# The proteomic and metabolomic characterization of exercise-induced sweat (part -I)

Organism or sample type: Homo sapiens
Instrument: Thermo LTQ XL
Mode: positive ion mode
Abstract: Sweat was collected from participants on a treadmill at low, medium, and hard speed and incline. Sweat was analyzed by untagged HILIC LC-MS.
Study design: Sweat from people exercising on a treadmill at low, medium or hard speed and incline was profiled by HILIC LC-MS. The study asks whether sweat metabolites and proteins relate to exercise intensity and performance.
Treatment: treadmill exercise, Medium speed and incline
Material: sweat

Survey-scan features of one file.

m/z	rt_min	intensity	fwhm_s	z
186.879	16.83	1.4e5	1	-
195.122	16.83	1.1e5	1	-
186.859	16.84	1.4e5	2	-
86.096	16.87	1.2e5	4	-
186.887	16.88	1.3e5	1	-
139.119	16.90	1.1e5	2	-
186.878	16.94	1.3e5	2	-
124.087	16.95	1.1e5	1	-
186.884	16.99	1.3e5	1	-
86.096	17.02	1.2e5	2	-
124.086	17.03	1.3e5	5	-
83.060	17.05	1.2e5	2	-
87.092	17.06	1.0e5	4	-
86.096	17.10	1.1e5	2	-
83.060	17.20	1.2e5	1	-
195.123	17.21	1.1e5	4	-
83.060	17.26	1.0e5	3	-
124.087	17.27	1.0e5	1	-
409.150	17.30	1.2e5	1	-
74.060	17.31	1.3e5	7	-
86.096	17.32	1.2e5	4	-
73.076	17.32	1.0e5	3	-
195.122	17.32	1.2e5	2	-
273.167	17.39	1.2e5	1	-
86.096	17.42	1.1e5	2	-
74.060	17.44	1.2e5	2	-
86.096	17.46	1.2e5	2	-
74.060	17.49	1.2e5	1	-
86.096	17.52	1.3e5	2	-
74.060	17.54	1.3e5	3	-
195.122	17.57	8.5e4	3	-
186.869	17.58	1.4e5	2	-
86.096	17.68	9.5e4	1	-
124.086	17.70	1.3e5	4	-
87.091	17.71	1.2e5	6	-
86.096	17.71	1.2e5	2	-
83.060	17.72	1.1e5	3	-
195.123	17.79	1.4e5	2	-
73.076	17.81	1.1e5	1	-
87.092	17.82	1.1e5	6	-
124.087	17.85	1.3e5	3	-
195.122	17.86	9.6e4	2	-
74.060	17.89	1.3e5	15	-
72.080	17.89	9.0e4	2	-
195.122	17.90	9.6e4	2	-
273.168	17.91	1.2e5	3	-
75.100	17.93	9.6e4	1	-
186.877	17.95	1.4e5	3	-
73.076	17.96	1.1e5	3	-
86.096	17.97	1.2e5	1	-
195.122	17.98	1.2e5	2	-
74.060	17.99	1.1e5	3	-
186.864	17.99	1.3e5	1	-
87.091	17.99	1.1e5	3	-
83.060	18.00	1.1e5	1	-
124.086	18.02	1.2e5	8	-
73.076	18.03	8.8e4	2	-
86.096	18.05	1.3e5	3	-
74.060	18.05	1.3e5	5	-
87.091	18.07	1.2e5	1	-
86.096	18.09	9.8e4	2	-
124.087	18.11	1.4e5	1	-
195.122	18.12	1.3e5	7	-
86.096	18.16	1.1e5	3	-
73.076	18.19	1.0e5	2	-
74.060	18.20	1.3e5	10	-
186.872	18.22	1.3e5	1	-
273.167	18.23	1.1e5	1	-
86.096	18.27	1.1e5	5	-
86.096	18.34	9.6e4	2	-
87.091	18.35	1.2e5	7	-
86.096	18.38	1.1e5	3	-
73.076	18.38	9.4e4	3	-
124.087	18.39	1.4e5	10	-
75.100	18.40	9.2e4	1	-
83.060	18.41	9.2e4	2	-
87.092	18.52	1.3e5	1	-
124.086	18.53	1.3e5	8	-
86.096	18.53	1.2e5	1	-
74.060	18.54	1.3e5	3	-
83.060	18.59	1.0e5	2	-
87.092	18.59	9.9e4	1	-
217.104	18.60	1.1e5	1	-
87.092	18.63	1.2e5	2	-
186.863	18.65	1.0e5	2	-
73.076	18.67	8.8e4	2	-
86.096	18.69	9.6e4	2	-
83.060	18.72	1.1e5	4	-
124.087	18.78	1.2e5	3	-
186.897	18.79	1.3e5	1	-
217.103	18.79	9.8e4	2	-
87.092	18.80	1.2e5	5	-
195.122	18.88	1.1e5	1	-
87.091	18.89	1.2e5	4	-
83.060	18.91	9.9e4	1	-
72.080	18.91	9.0e4	2	-
273.168	18.94	1.2e5	1	-
86.096	18.97	8.7e4	1	-
124.086	18.99	1.3e5	3	-
86.096	19.00	1.3e5	2	-
195.121	19.01	1.4e5	2	-
186.873	19.07	1.2e5	1	-
124.086	19.08	1.4e5	2	-
186.879	19.08	1.3e5	1	-
87.091	19.09	1.4e5	5	-
86.096	19.09	1.1e5	3	-
87.092	19.16	1.1e5	1	-
273.167	19.19	1.4e5	2	-
124.087	19.22	1.4e5	2	-
86.096	19.23	1.2e5	4	-
72.081	19.26	9.1e4	3	-
273.168	19.26	1.1e5	1	-
73.076	19.26	8.6e4	2	-
195.123	19.27	1.0e5	2	-
74.060	19.28	1.3e5	2	-
74.060	19.34	1.4e5	1	-
72.080	19.35	8.5e4	1	-
87.091	19.36	1.2e5	2	-
74.060	19.37	1.4e5	3	-
86.096	19.37	1.0e5	3	-
73.076	19.39	9.7e4	1	-
186.881	19.40	1.4e5	2	-
409.152	19.41	1.4e5	1	-
186.890	19.41	1.3e5	2	-
273.168	19.44	8.6e4	2	-
124.086	19.46	1.3e5	2	-
74.060	19.51	1.2e5	2	-
87.091	19.51	1.1e5	10	-
83.060	19.53	9.2e4	2	-
75.100	19.54	1.3e5	1	-
74.060	19.56	1.3e5	1	-
86.096	19.59	1.1e5	2	-
195.122	19.60	1.3e5	2	-
195.122	19.65	9.9e4	2	-
273.168	19.67	9.5e4	1	-
73.076	19.69	9.3e4	3	-
186.885	19.69	1.4e5	1	-
83.060	19.69	1.0e5	2	-
195.122	19.71	1.2e5	3	-
186.881	19.72	1.3e5	2	-
87.091	19.77	1.3e5	6	-
186.871	19.78	1.3e5	2	-
217.104	19.80	9.1e4	1	-
83.060	19.83	1.2e5	1	-
87.091	19.84	1.2e5	6	-
217.104	19.85	8.7e4	1	-
186.864	19.88	1.3e5	1	-
86.096	19.92	1.1e5	3	-
124.087	19.94	1.4e5	3	-
86.096	19.96	9.6e4	3	-
124.087	20.00	1.3e5	3	-
186.879	20.00	1.2e5	1	-
87.091	20.02	1.2e5	5	-
124.087	20.05	1.3e5	6	-
83.060	20.06	9.8e4	1	-
86.096	20.07	1.2e5	2	-
273.167	20.11	1.1e5	1	-
90.055	20.11	1.1e5	3	-
87.092	20.13	1.1e5	1	-
83.060	20.14	1.0e5	2	-
195.122	20.20	1.2e5	1	-
186.885	20.21	1.4e5	1	-
73.076	20.23	9.1e4	2	-
124.087	20.28	1.3e5	2	-
70.065	20.30	8.5e4	1	-
87.091	20.31	9.7e4	3	-
124.087	20.33	1.2e5	10	-
86.096	20.41	1.1e5	7	-
195.122	20.42	1.4e5	2	-
86.096	20.46	1.1e5	5	-
195.123	20.49	1.1e5	3	-
87.091	20.50	1.3e5	11	-
186.869	20.58	1.4e5	3	-
86.096	20.61	7.9e4	2	-
124.086	20.63	1.4e5	11	-
195.122	20.64	1.4e5	6	-
73.076	20.67	9.9e4	2	-
72.081	20.69	9.1e4	2	-
87.092	20.70	1.2e5	1	-
186.858	20.70	1.2e5	1	-
195.123	20.76	1.2e5	5	-
87.091	20.76	1.2e5	2	-
124.087	20.76	1.2e5	1	-
75.100	20.78	1.0e5	1	-
86.096	20.79	1.0e5	3	-
124.087	20.79	1.2e5	2	-
83.060	20.82	1.2e5	2	-
74.060	20.86	1.3e5	10	-
73.076	20.87	9.2e4	2	-
186.854	20.89	1.3e5	1	-
195.123	20.91	1.2e5	5	-
124.087	20.92	1.1e5	2	-
87.091	20.94	1.3e5	10	-
86.096	20.98	7.9e4	2	-
186.881	21.01	1.4e5	2	-
87.091	21.05	1.3e5	9	-
86.096	21.09	1.0e5	1	-
73.076	21.12	1.0e5	2	-
83.060	21.13	9.3e4	2	-
90.055	21.22	1.4e5	14	-
217.104	21.26	1.3e5	2	-
75.100	21.27	9.2e4	2	-
87.091	21.28	1.1e5	2	-
195.122	21.30	7.5e4	1	-
86.096	21.31	1.1e5	3	-
186.883	21.34	1.2e5	2	-
87.091	21.35	1.3e5	6	-
73.076	21.41	1.1e5	1	-
186.870	21.44	1.4e5	1	-
217.105	21.45	1.4e5	3	-
195.123	21.46	1.2e5	2	-
